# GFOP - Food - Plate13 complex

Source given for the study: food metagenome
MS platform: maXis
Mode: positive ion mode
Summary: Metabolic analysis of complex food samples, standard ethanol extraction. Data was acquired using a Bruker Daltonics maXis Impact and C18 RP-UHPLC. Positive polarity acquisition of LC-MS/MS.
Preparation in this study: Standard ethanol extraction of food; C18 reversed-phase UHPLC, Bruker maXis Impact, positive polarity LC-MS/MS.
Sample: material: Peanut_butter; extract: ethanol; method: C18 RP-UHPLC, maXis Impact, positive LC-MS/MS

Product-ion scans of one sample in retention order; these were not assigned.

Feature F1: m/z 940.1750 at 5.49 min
m/z 231.165 999, 940.172 868, 136.072 718, 914.498 635, 169.130 538, 441.298 531, 667.831 515, 801.417 481, 197.124 430, 211.139 430.

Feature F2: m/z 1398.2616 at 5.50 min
m/z 1398.264 999, 541.270 190, 801.418 190, 914.500 173, 688.334 171, 470.234 128, 339.197 105, 441.298 101, 915.504 90, 802.422 86.

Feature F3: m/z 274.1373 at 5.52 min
m/z 135.041 999, 124.073 213, 274.138 209, 136.045 78, 139.095 43, 161.056 22.

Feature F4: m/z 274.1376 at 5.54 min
m/z 135.041 999, 124.072 196, 274.139 157, 136.046 79, 139.097 54, 195.134 39, 131.047 31, 139.072 25.

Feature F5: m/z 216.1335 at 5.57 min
m/z 131.046 999, 103.052 403, 216.133 267, 132.050 91, 86.096 26.

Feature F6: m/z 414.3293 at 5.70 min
m/z 414.330 999, 271.199 235, 396.317 196, 412.240 148, 397.318 75, 161.126 62, 124.107 52, 264.193 47, 149.132 44, 161.086 39.

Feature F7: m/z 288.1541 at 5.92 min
m/z 135.041 999, 288.154 470, 138.088 293, 136.044 92, 153.111 43, 161.055 43, 152.104 24.

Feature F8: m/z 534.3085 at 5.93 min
m/z 184.070 999, 531.358 237, 104.106 218, 518.316 200, 534.309 84, 532.356 80, 519.321 77, 185.072 69, 124.997 59, 86.095 43.

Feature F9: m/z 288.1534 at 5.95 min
m/z 135.041 999, 288.153 360, 138.088 277, 136.044 83, 153.111 34, 152.104 26, 161.056 25, 139.092 22.

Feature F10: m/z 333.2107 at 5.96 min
m/z 288.154 999, 135.041 425, 289.157 167, 138.088 76, 290.160 27, 153.112 25, 136.044 25, 161.056 22.

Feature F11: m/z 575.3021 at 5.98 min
m/z 288.153 999, 184.069 219, 289.158 184, 572.301 63, 135.042 63, 104.105 40, 573.301 35, 288.250 26, 290.162 22.

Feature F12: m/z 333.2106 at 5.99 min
m/z 288.154 999, 135.041 459, 289.157 147, 138.089 121, 176.104 51, 148.108 51, 121.061 36, 149.057 35, 131.046 35, 153.111 32.
